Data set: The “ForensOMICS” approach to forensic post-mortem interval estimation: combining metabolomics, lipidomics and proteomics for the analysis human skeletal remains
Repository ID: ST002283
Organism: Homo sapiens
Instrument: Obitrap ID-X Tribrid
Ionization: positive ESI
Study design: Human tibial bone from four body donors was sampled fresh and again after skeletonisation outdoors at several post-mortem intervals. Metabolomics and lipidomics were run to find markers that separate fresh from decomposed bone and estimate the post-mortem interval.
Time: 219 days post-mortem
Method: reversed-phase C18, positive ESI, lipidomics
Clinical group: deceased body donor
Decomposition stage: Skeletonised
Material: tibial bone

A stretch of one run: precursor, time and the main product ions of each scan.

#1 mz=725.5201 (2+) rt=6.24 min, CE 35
+++ (over 40%): 133.0855, 173.4588, 177.1118 | ++ (10 to 40%): 221.1381, 717.5090, 199.1248, 265.1640, 385.3662, 725.5182, 173.4680, 960.5910, 855.5219, 1004.6039, 178.1156, 828.5131 | + (up to 10%): 397.2416, 668.0203, 175.0966, 1168.8469, 695.7252, 134.0890, 915.5311, 341.3416, 155.0988, 455.0814, 560.8332, 190.5890, 287.0664, 272.9121, 161.1162, 151.1362, 143.7974

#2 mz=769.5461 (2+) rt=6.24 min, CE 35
+++ (over 40%): 173.4595, 133.0855 | ++ (10 to 40%): 177.1117, 221.1380 | + (up to 10%): 385.3686, 761.5317, 1080.7909, 417.6329, 1104.8639, 698.0386, 574.8702, 475.8655, 353.2164, 134.0887, 374.0049, 309.9858, 265.1783, 234.5226, 223.8677, 163.6605, 159.1969, 144.4259

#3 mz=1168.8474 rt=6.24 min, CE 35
+++ (over 40%): 532.6154, 133.0857, 546.9388, 483.2336, 569.4036, 131.8629, 132.0233, 176.0967, 131.8573, 153.0748, 127.1484

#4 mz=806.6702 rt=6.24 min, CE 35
+++ (over 40%): 231.1699, 531.4517, 503.4575, 662.5462, 761.6146 | ++ (10 to 40%): 733.6203, 648.5312, 227.1749, 344.2545, 199.1799, 549.4622, 548.4778, 644.5350 | + (up to 10%): 390.3736, 185.1642, 413.2756, 374.3776, 418.3680, 616.5444, 155.1175, 535.4460, 245.1859, 186.1482, 634.5515, 110.0960, 647.4169, 485.4460, 558.9427, 241.8787, 355.2130, 304.0998, 332.2561, 267.2393, 138.0909, 118.0859, 113.8415

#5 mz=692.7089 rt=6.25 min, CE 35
+++ (over 40%): 184.0728 | ++ (10 to 40%): 409.2557, 411.0074, 164.1542, 144.0633, 202.0347, 319.7276, 120.1629

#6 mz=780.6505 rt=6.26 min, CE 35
+++ (over 40%): 86.0961, 231.1697 | ++ (10 to 40%): 477.4411, 636.5292, 735.6026, 505.4358, 533.4578, 707.6027, 763.6169, 664.5519, 232.1728, 227.1749, 532.4543, 344.2540, 199.1802, 87.0994, 186.1483 | + (up to 10%): 622.5169, 505.4697, 650.5400, 345.2567, 504.4599, 608.5345, 522.4634, 413.2769, 780.6538, 392.3514, 551.4687, 292.1627, 247.8765, 550.4630, 322.0109, 431.3792, 127.1226, 144.1170, 118.0860

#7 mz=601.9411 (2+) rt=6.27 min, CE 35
+++ (over 40%): 133.0856, 173.4566, 147.3605, 177.1117, 173.4661 | ++ (10 to 40%): 147.3502, 417.2591, 147.3407, 147.3703, 603.5828, 784.8242, 134.0890, 637.7495, 585.4457, 980.9661, 178.1153, 1058.1803, 221.1392, 169.4128, 185.4162, 405.8977, 201.7756, 175.0956, 175.1983, 210.3666, 153.9569, 135.5768, 209.5728, 144.3857, 147.3797, 135.2663, 136.6769, 118.6930

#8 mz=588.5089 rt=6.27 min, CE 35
+++ (over 40%): 588.5087 | + (up to 10%): 570.4987

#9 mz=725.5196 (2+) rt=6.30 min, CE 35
+++ (over 40%): 133.0854, 173.4648, 177.1115 | ++ (10 to 40%): 173.4552, 221.1378, 725.5172, 717.5052, 341.3411, 1212.8739, 717.0018, 207.6383, 265.1636, 199.1248, 1036.7563, 960.5848, 1080.7926, 243.1513, 353.2170, 229.6504, 1169.8574 | + (up to 10%): 916.5709, 899.5174, 575.1241, 406.7057, 243.6516, 1124.8064, 292.0902, 828.5048, 804.8773, 616.3580, 457.0182, 385.3669, 212.5334, 244.8683, 160.8717, 251.3741

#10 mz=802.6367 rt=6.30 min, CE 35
+++ (over 40%): 467.3729, 283.2629, 714.4498, 296.2208, 179.9506, 291.3404, 165.8049, 123.0173, 140.8452

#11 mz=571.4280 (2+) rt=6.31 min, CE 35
+++ (over 40%): 133.0855, 173.4581, 177.1118, 147.3586 | ++ (10 to 40%): 373.2338, 173.4669, 573.3612, 555.4382, 147.3492, 221.1378, 134.0891, 429.2641, 573.4988, 145.0760, 367.3342, 371.2263, 147.3405, 1021.7307, 147.3781, 407.0060, 176.2620, 332.2299, 310.5230, 147.3691, 357.0830, 164.1035, 217.7165, 211.2623 | + (up to 10%): 151.8207, 139.0551, 130.2416, 124.9597, 126.3800, 121.9338

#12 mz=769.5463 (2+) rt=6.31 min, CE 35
+++ (over 40%): 133.0854, 177.1117 | ++ (10 to 40%): 173.4580, 221.1378, 341.3412, 769.5442, 199.1249, 265.1635 | + (up to 10%): 1004.6195, 1301.9303, 309.1904, 131.0699, 761.5345, 173.4675, 353.2173, 1257.9021, 342.3441, 243.1502, 385.3684, 155.0988, 872.5392, 283.1745, 1256.9045, 184.0729, 161.1169, 229.6505, 1169.8539, 178.1152, 1081.7982, 1048.6412, 1345.9418, 175.0958, 960.5981, 1124.8202, 1300.9412, 1168.8392

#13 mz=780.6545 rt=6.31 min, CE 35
+++ (over 40%): 231.1698, 86.0961, 477.4413, 505.4363, 735.6007 | ++ (10 to 40%): 622.5156, 636.5306, 763.6209, 344.2542, 707.6038, 533.4586, 185.1646, 523.4472, 213.1595, 650.5373, 232.1733, 392.3528 | + (up to 10%): 227.1749, 199.1802, 532.4570, 186.1487, 413.2765, 604.5047, 504.4598, 522.4639, 87.0995, 364.3572, 127.1223, 132.1015, 649.5324, 348.3627, 664.5524, 618.5192, 184.0731, 233.1732, 194.0756

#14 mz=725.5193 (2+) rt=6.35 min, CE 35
+++ (over 40%): 133.0854, 173.4629 | ++ (10 to 40%): 177.1116, 543.4936, 667.4838, 221.1378, 727.5393, 727.0236, 341.3413, 1126.8235, 1249.0466, 218.0840, 884.7479, 965.6091, 241.3208, 246.7404, 429.6325, 865.6816, 1365.5159, 494.4774, 317.7099, 240.0355, 258.4795, 167.1932, 310.1946, 210.8938 | + (up to 10%): 135.7099, 152.2060, 144.4632

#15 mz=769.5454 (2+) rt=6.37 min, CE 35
+++ (over 40%): 133.0855, 173.4621, 177.1116 | ++ (10 to 40%): 769.5493, 221.1378, 341.3415, 385.3679, 243.1509, 761.5335, 265.1633, 761.0327, 353.2159, 175.0958, 309.1893, 1048.6411, 1169.8538 | + (up to 10%): 960.5995, 229.6509, 184.0728, 131.0697, 199.1245, 1125.8364, 828.5108, 634.8906, 251.6638, 1005.6262, 459.0690, 1255.1307, 970.5296, 386.3720, 219.1224, 245.8927, 158.6773, 283.1748, 309.4704, 201.1118

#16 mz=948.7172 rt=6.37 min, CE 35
+++ (over 40%): 133.0855, 932.6965, 177.1120, 565.3408, 724.2135, 843.6577 | ++ (10 to 40%): 193.1565, 133.0802, 210.9774, 135.9082, 140.0070, 210.8736, 152.8663, 183.9655, 123.9544, 126.1513, 97.0070

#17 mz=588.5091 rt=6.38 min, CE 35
+++ (over 40%): 588.5085 | + (up to 10%): 570.4985, 81.0696, 95.0852, 89.0592

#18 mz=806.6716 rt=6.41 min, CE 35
+++ (over 40%): 231.1697, 531.4515, 503.4571, 761.6144, 648.5309 | ++ (10 to 40%): 733.6201, 662.5461, 344.2543, 549.4619, 185.1642 | + (up to 10%): 213.1590, 390.3745, 630.5195, 184.0730, 374.3773, 227.1747, 548.4758, 413.2769, 186.1487, 743.6088, 199.1801, 132.1014, 127.1228, 182.0880, 492.5260, 133.0854, 155.1174, 206.1199, 110.0959, 240.1855, 89.0593, 142.8445, 142.8898, 112.0350, 133.9426, 111.9245

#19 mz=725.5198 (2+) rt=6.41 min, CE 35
+++ (over 40%): 543.4929, 667.4854, 173.4615 | ++ (10 to 40%): 133.0854, 542.4886, 727.5609, 177.1116, 146.9813 | + (up to 10%): 544.4957, 668.4874, 221.1374, 666.4839, 718.0080, 727.0247, 199.0350, 134.0890, 600.5594, 199.1248, 324.4921, 240.6051, 205.0466, 342.5733, 199.3822, 184.4328, 182.8571, 178.1146, 128.3000

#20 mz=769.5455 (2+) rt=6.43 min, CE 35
+++ (over 40%): 133.0858, 173.4629, 177.1121 | ++ (10 to 40%): 221.1377, 1300.9308, 769.5413, 341.3421, 199.1250, 1081.7952, 1257.9163, 634.8945, 1514.1835, 1269.1875, 645.0522, 1004.6112, 184.0731, 1441.0488 | + (up to 10%): 518.8253, 265.1644, 240.2695, 385.3669, 333.8356, 175.0963, 204.1786, 223.3974, 221.4048, 204.8998, 229.5160, 196.3846, 155.4397, 158.7813

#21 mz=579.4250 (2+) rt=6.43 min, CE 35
+++ (over 40%): 173.4587, 147.3590, 133.0855 | ++ (10 to 40%): 581.3640, 147.3678, 147.3778, 147.3489, 177.1114, 401.8051, 562.3698, 199.1246, 607.4830, 158.6720, 487.4778, 283.1740, 147.3396, 236.7322, 147.3883, 165.5323, 295.6158, 109.1009, 191.9306, 141.2808, 147.3303, 141.7541, 197.9603, 129.4827, 116.7688

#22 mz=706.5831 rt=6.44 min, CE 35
+++ (over 40%): 184.0743 | ++ (10 to 40%): 185.0777, 186.0787, 86.0968 | + (up to 10%): 125.0003, 706.5861, 187.0821, 87.1000, 164.0937, 104.1073, 319.9752, 192.8929, 528.3749

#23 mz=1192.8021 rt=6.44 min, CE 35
+++ (over 40%): 259.1689 | ++ (10 to 40%): 260.1722, 203.1062 | + (up to 10%): 188.0827, 204.1094, 725.5550, 550.2903, 231.2390, 500.4556, 270.8935, 153.9489, 123.9604, 136.9767, 115.8757

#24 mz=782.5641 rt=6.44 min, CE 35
+++ (over 40%): 184.0729 | ++ (10 to 40%): 782.5645 | + (up to 10%): 86.0961, 124.9995, 654.2393, 585.1916, 537.8987, 185.9407, 559.8882, 163.9367, 158.9073, 137.0078, 152.0700, 141.9734, 160.0282, 182.0414, 146.9249, 172.9908, 145.1723, 98.1171, 99.8625

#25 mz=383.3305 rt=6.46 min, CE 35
+++ (over 40%): 383.3329, 306.1342, 66.9247, 325.9777, 161.1663, 66.9443, 111.9474, 142.0825

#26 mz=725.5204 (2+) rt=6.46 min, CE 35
+++ (over 40%): 542.4902, 666.4819, 133.0855 | ++ (10 to 40%): 173.4644, 177.1118, 543.4929, 146.9816, 667.4865, 221.1381, 173.4548, 717.5064 | + (up to 10%): 341.3405, 229.6513, 385.3665, 353.2169, 199.1248, 309.1901, 283.1743, 717.0034, 175.0961, 1125.8296, 265.1650, 829.5202, 916.5667, 992.7559, 131.0700, 960.5891, 1074.6802, 1092.6761, 1049.6569, 873.5370, 1246.2010, 267.7507, 1168.8524, 740.4587, 917.5831

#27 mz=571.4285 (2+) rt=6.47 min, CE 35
+++ (over 40%): 133.0856, 173.4568 | ++ (10 to 40%): 147.3615, 177.1118, 173.4663, 373.2336, 573.3627, 147.3520, 371.2278, 134.0890, 147.3705, 573.4952, 555.4382, 147.3812, 735.5339, 587.7949, 474.8927, 704.7611, 911.7166, 322.9014, 783.2180, 344.6875, 433.8826, 452.0402, 337.9729, 397.8478, 211.6104 | + (up to 10%): 147.3409, 147.3892, 117.5487, 108.6602, 152.5269, 126.6228, 113.2617, 144.9838

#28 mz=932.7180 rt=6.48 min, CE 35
+++ (over 40%): 932.7169, 905.4104, 895.3981, 216.1350, 834.9811, 245.1195, 617.6996, 165.1140, 133.0858 | ++ (10 to 40%): 170.9654, 153.9548, 128.0855, 116.1098

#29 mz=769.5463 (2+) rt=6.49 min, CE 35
+++ (over 40%): 133.0855, 177.1118, 173.4653, 173.4557 | ++ (10 to 40%): 761.5317, 221.1379, 199.1251, 769.5435, 385.3676, 761.0334, 341.3417, 309.1908, 1136.6934, 353.2158 | + (up to 10%): 960.5967, 1212.8773, 397.2421, 175.0965, 1300.9276, 1124.8213, 1301.9301, 580.5276, 229.6508, 916.5652, 131.0701, 283.1750, 1224.7576, 554.8277, 246.8135, 227.6205, 296.6246, 664.0495, 623.8870, 134.0889, 495.6952, 416.3760

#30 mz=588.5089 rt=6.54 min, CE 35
+++ (over 40%): 588.5083 | + (up to 10%): 89.0593, 244.0571, 318.8440, 133.0853, 117.0903, 537.9006, 77.0791, 267.9071, 139.9790, 138.8696

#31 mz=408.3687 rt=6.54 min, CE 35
+++ (over 40%): 89.0593, 195.1219, 196.1256, 300.9341 | ++ (10 to 40%): 116.9582, 319.7256, 82.8956, 71.0503, 109.0509

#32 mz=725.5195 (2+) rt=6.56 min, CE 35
+++ (over 40%): 133.0856, 173.4647, 177.1117, 727.5466 | ++ (10 to 40%): 147.3557, 147.3660, 718.0101, 543.4946, 727.0203, 173.4556, 625.3921, 221.1381, 147.3752, 1013.9478, 147.3451, 1302.9264, 1126.8252, 147.3363, 794.6340, 147.3839, 341.3415, 667.4884, 569.3425, 248.8855, 536.1472, 326.5987, 501.5151, 222.0840 | + (up to 10%): 175.5485, 147.3936, 139.6736, 147.3275, 134.5371, 131.0702, 163.4176, 172.3427

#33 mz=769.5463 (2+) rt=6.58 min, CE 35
+++ (over 40%): 173.4638, 133.0856, 177.1117 | ++ (10 to 40%): 221.1378, 173.4548, 488.4089, 769.5453, 341.3405, 385.3691, 1125.8298, 243.1506, 1257.8981, 1213.8718, 761.5410, 131.0703, 754.0152 | + (up to 10%): 474.7499, 208.1375, 144.2405, 285.4723, 342.0186, 324.0087, 203.9727, 148.7353

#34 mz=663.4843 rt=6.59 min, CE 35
+++ (over 40%): 137.0455, 495.2657 | ++ (10 to 40%): 439.2029, 607.3906, 551.3276, 383.1409, 327.0778 | + (up to 10%): 291.0410, 331.1910, 163.1477, 527.3670

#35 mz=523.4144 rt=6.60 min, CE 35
+++ (over 40%): 523.4133 | ++ (10 to 40%): 89.0594, 288.1010, 91.9105, 111.1165, 85.9713, 83.0854

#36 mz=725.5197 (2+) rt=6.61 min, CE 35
+++ (over 40%): 173.4593, 133.0855 | ++ (10 to 40%): 177.1117, 221.1376 | + (up to 10%): 417.3346, 390.1149, 580.6335, 862.9158, 319.1159, 1355.1934, 848.4943, 282.5835, 1083.5930, 251.1449, 245.3918, 262.8893, 128.3895, 139.5727, 131.0697

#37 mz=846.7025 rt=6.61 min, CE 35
+++ (over 40%): 245.1854, 557.4665, 688.5610, 529.4717 | ++ (10 to 40%): 801.6443, 773.6478, 358.2700, 575.4769, 199.1799, 212.8704, 664.4794, 490.8789, 665.6967, 489.0500 | + (up to 10%): 118.0604, 120.9296, 102.9758

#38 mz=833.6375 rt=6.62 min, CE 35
+++ (over 40%): 89.0594, 133.0858, 816.6113, 435.8491, 755.0472, 593.6110, 771.0942, 267.9877, 219.9029, 168.9726, 174.9906 | ++ (10 to 40%): 100.8521

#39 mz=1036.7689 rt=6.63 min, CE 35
+++ (over 40%): 133.0858, 448.0181, 959.9655, 635.8173, 367.1492, 737.5482, 586.6412, 141.0243, 325.8301, 189.0193, 187.0896, 152.8998, 107.8907

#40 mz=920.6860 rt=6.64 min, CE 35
+++ (over 40%): 904.6614, 263.0749, 679.6792, 590.9485, 908.0374, 431.4763, 711.0382, 328.2583, 133.0853, 267.1933, 212.9271, 111.0327, 120.9932, 97.8790
